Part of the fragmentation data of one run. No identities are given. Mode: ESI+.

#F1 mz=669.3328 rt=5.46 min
1) 149.0580|8
2) 245.1042|6
3) 319.1911|12
4) 325.2063|8
5) 337.1038|27
6) 337.1845|7
7) 337.2104|11
8) 338.1075|28
9) 353.0747|16
10) 355.2143|35
11) 356.2202|13
12) 357.1409|7
13) 373.2266|100
14) 374.2304|12
15) 391.2338|24
16) 392.2369|11
17) 510.1724|8
18) 669.3298|57

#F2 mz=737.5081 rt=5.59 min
1) 276.0562|4
2) 307.1658|4
3) 337.1085|4
4) 361.2286|3
5) 410.1526|5
6) 425.4023|4
7) 446.2370|6
8) 511.1976|4
9) 518.9585|4
10) 541.0425|4
11) 557.0704|7
12) 567.2326|4
13) 667.3666|4
14) 680.4637|3
15) 700.4781|4
16) 713.4561|5
17) 735.9776|5
18) 737.5027|100

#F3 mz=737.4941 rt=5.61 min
1) 101.0958|6
2) 136.0490|6
3) 178.1148|6
4) 190.0123|4
5) 227.1287|4
6) 288.1277|6
7) 311.2277|4
8) 347.1561|5
9) 408.1701|6
10) 420.1870|4
11) 424.2432|4
12) 439.2208|4
13) 541.7715|5
14) 612.3614|4
15) 654.2419|4
16) 699.1913|5
17) 735.4703|9
18) 737.5007|100

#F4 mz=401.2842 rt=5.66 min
1) 99.0765|48
2) 130.9317|37
3) 149.0898|34
4) 188.0651|52
5) 189.9607|39
6) 211.1314|76
7) 282.1905|47
8) 284.1129|34
9) 289.9499|35
10) 308.9771|37
11) 321.1765|47
12) 327.1847|35
13) 331.1356|40
14) 338.3046|50
15) 345.1583|40
16) 366.9996|100
17) 371.1430|34
18) 399.2646|34

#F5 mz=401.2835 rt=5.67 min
1) 83.0468|6
2) 86.0608|10
3) 148.9883|13
4) 177.1667|6
5) 188.9380|7
6) 206.1953|8
7) 214.1439|8
8) 263.0360|10
9) 267.1253|10
10) 309.1646|9
11) 310.0711|10
12) 327.1409|9
13) 377.0054|7
14) 379.2199|6
15) 398.2546|8
16) 399.2725|13
17) 399.3245|8
18) 401.2871|100

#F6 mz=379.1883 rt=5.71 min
1) 140.0344|15
2) 159.0959|11
3) 175.0146|7
4) 176.0184|10
5) 249.0342|6
6) 292.8434|7
7) 305.1619|11
8) 306.1498|7
9) 321.1244|8
10) 337.2169|7
11) 347.6810|8
12) 350.9269|7
13) 354.0647|7
14) 361.2497|11
15) 363.2451|10
16) 376.2094|6
17) 377.2686|7
18) 379.1835|100

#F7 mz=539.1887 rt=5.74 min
1) 87.0441|11
2) 123.0577|8
3) 133.0821|9
4) 144.1120|8
5) 157.1142|7
6) 178.1135|6
7) 232.1335|7
8) 335.0008|8
9) 416.1486|8
10) 448.0553|10
11) 459.5238|7
12) 465.1693|7
13) 491.2137|11
14) 495.1593|9
15) 501.2749|6
16) 504.1225|8
17) 505.3460|7
18) 539.1923|100

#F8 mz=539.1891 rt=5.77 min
1) 87.0425|5
2) 97.0661|14
3) 132.0618|6
4) 159.0012|6
5) 165.0330|4
6) 180.1094|6
7) 188.9871|5
8) 239.1181|9
9) 255.2351|5
10) 301.1332|5
11) 335.0360|7
12) 420.1844|6
13) 472.1525|5
14) 491.2096|5
15) 501.3436|5
16) 510.0713|5
17) 537.3334|6
18) 539.1865|100

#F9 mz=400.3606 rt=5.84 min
1) 85.0615|3
2) 159.1151|3
3) 212.1133|2
4) 282.2854|4
5) 287.1721|5
6) 296.2946|100
7) 296.9456|3
8) 297.2335|3
9) 297.2979|11
10) 298.2998|7
11) 310.9142|2
12) 347.2046|2
13) 357.7777|2
14) 367.2938|3
15) 376.9969|4
16) 381.2433|2
17) 394.8335|4
18) 400.3574|10

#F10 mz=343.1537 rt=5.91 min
1) 105.0321|29
2) 106.0364|1
3) 163.0737|100
4) 164.0775|10

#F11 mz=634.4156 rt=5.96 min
1) 142.0822|14
2) 154.0832|51
3) 172.0981|20
4) 189.0899|7
5) 269.2271|8
6) 315.1926|7
7) 343.0856|8
8) 346.3024|7
9) 365.1294|22
10) 366.1358|13
11) 419.3438|8
12) 454.3564|100
13) 455.3174|11
14) 455.3542|20
15) 456.3568|13
16) 472.3632|14
17) 483.0334|7
18) 632.3569|7

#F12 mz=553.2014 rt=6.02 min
1) 105.0315|9
2) 122.0336|3
3) 149.0584|100
4) 150.0666|5
5) 151.0612|5
6) 193.0843|22
7) 214.1215|3
8) 333.0819|4
9) 334.1025|5
10) 341.0998|14
11) 367.2432|3
12) 431.1581|3
13) 437.3604|3
14) 471.1363|3
15) 483.1933|3
16) 527.0907|3
17) 531.7336|3
18) 553.2032|60

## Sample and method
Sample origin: Homo sapiens
MS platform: maXis impact HD
Material: stool (fecal swab)
Method: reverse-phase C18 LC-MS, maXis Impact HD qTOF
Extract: 90% ethanol-water
Study: American Gut Phase 1 - Metabolomics
Repository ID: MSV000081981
